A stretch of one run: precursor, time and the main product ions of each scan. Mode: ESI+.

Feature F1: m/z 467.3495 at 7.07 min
(64.978) 9; (73.106) 5; (230.780) 6; (232.954) 6; (262.921) 6; (312.328) 6; (367.262) 44; (437.768) 6; (467.352) 100

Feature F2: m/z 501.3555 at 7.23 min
(63.001) 5; (79.918) 6; (183.808) 6; (192.197) 6; (347.137) 6; (483.344) 12; (501.356) 100

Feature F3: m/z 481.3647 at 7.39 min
(85.004) 2; (91.910) 2; (91.915) 2; (108.919) 2; (117.090) 1; (151.818) 2; (191.105) 10; (194.024) 1; (215.007) 2; (249.083) 2; (313.252) 4; (329.245) 14; (330.252) 2; (381.277) 2; (481.369) 100

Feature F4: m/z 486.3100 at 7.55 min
(88.034) 14; (91.913) 13; (178.982) 13; (187.037) 100; (187.053) 18; (321.277) 32; (486.317) 96

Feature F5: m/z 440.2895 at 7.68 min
(50.999) 6; (85.896) 7; (90.977) 13; (91.911) 9; (95.086) 10; (107.086) 13; (133.102) 9; (135.117) 8; (158.963) 9; (191.180) 12; (247.919) 8; (277.213) 12; (405.351) 9; (440.290) 100

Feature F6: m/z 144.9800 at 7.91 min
(62.929) 20; (103.956) 12; (121.966) 100; (144.982) 5

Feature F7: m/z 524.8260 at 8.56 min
(59.987) 5; (74.004) 7; (86.960) 7; (89.060) 10; (178.983) 7; (184.889) 100; (252.876) 74; (320.864) 36; (398.898) 8

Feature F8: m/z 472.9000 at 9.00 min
(64.978) 100; (86.950) 3; (90.977) 6; (136.915) 3; (184.889) 12; (200.952) 98

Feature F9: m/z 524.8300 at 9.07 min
(135.023) 6; (184.889) 100; (252.877) 86; (320.864) 39; (339.410) 7; (344.072) 8; (388.850) 7; (416.990) 7; (464.329) 7

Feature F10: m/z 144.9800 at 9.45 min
(62.930) 16; (103.956) 12; (121.966) 100; (144.982) 7

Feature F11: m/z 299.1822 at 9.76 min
(70.041) 5; (83.080) 6; (90.977) 36; (162.999) 10; (299.183) 100

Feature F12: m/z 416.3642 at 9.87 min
(102.098) 5; (116.875) 5; (150.068) 10; (151.076) 100; (177.092) 6; (191.107) 28; (205.124) 7; (213.012) 7; (288.981) 5; (354.365) 6; (416.363) 45

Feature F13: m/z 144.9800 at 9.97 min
(62.929) 19; (103.956) 13; (121.966) 100; (144.982) 6

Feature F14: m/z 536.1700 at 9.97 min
(73.047) 12; (91.057) 21; (149.045) 18; (167.056) 43; (168.056) 2; (195.970) 5; (221.086) 3; (223.065) 6; (225.043) 6; (239.095) 11; (263.957) 5; (281.051) 12; (283.030) 6; (299.062) 100; (300.062) 11; (331.947) 4; (344.977) 11; (359.028) 7; (415.037) 9

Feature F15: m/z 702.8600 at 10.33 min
(90.977) 59; (91.911) 5; (115.096) 4; (158.964) 73; (192.076) 5; (226.952) 100; (246.187) 5; (280.781) 5; (294.938) 7; (362.926) 7; (547.764) 6

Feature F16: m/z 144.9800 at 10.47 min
(62.929) 18; (103.956) 12; (121.966) 100; (144.982) 5

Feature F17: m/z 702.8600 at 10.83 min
(90.977) 52; (158.964) 64; (169.907) 4; (226.952) 100; (273.715) 4; (362.926) 5; (469.320) 4; (503.017) 5; (684.306) 4

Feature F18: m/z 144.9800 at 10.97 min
(62.929) 19; (103.956) 11; (121.966) 100; (144.982) 6

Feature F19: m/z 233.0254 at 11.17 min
(60.941) 5; (87.977) 75; (91.939) 7; (104.008) 100; (105.004) 7; (147.014) 43

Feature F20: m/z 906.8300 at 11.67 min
(90.977) 35; (158.964) 45; (226.952) 100; (305.727) 8; (362.925) 17; (385.848) 11; (395.991) 9; (902.272) 10

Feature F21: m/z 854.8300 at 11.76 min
(64.978) 32; (86.887) 3; (90.977) 6; (158.964) 5; (174.953) 100; (200.952) 52; (234.980) 4; (242.940) 7; (310.927) 32; (336.992) 3; (378.915) 14; (446.899) 4; (494.392) 4; (494.478) 3; (784.040) 4

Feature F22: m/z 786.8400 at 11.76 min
(64.978) 36; (68.920) 2; (90.977) 15; (97.997) 2; (106.966) 3; (149.060) 2; (174.953) 100; (200.952) 41; (226.952) 3; (242.940) 12; (310.927) 37; (378.916) 20; (446.907) 3

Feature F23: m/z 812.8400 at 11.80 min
(64.978) 45; (90.977) 12; (158.964) 8; (200.952) 100; (226.952) 8; (336.927) 26; (404.918) 6

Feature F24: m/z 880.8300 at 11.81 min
(64.978) 44; (86.924) 3; (90.977) 8; (91.912) 5; (145.169) 3; (152.147) 4; (158.964) 3; (199.769) 3; (200.952) 100; (219.099) 3; (226.952) 7; (336.927) 27; (375.903) 3; (404.917) 5; (570.299) 4; (653.720) 5; (681.915) 4

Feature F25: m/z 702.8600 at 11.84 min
(63.086) 3; (67.889) 3; (74.934) 3; (90.977) 55; (91.914) 3; (96.053) 3; (158.964) 52; (183.896) 4; (192.217) 3; (200.152) 3; (226.952) 100; (362.928) 5; (546.159) 4; (622.915) 4; (649.034) 4

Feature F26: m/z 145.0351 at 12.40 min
(62.929) 8; (84.960) 33; (97.008) 9; (102.970) 5; (103.956) 4; (104.009) 3; (121.966) 43; (122.019) 100; (126.955) 7; (145.035) 3

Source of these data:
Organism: Rattus norvegicus
Acquired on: Q Exactive
Preparation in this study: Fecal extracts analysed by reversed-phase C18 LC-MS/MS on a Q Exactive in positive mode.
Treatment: control diet
Material: feces
Setting: normal light-dark cycle
Data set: ONR Primary - Rat - fecal
MassIVE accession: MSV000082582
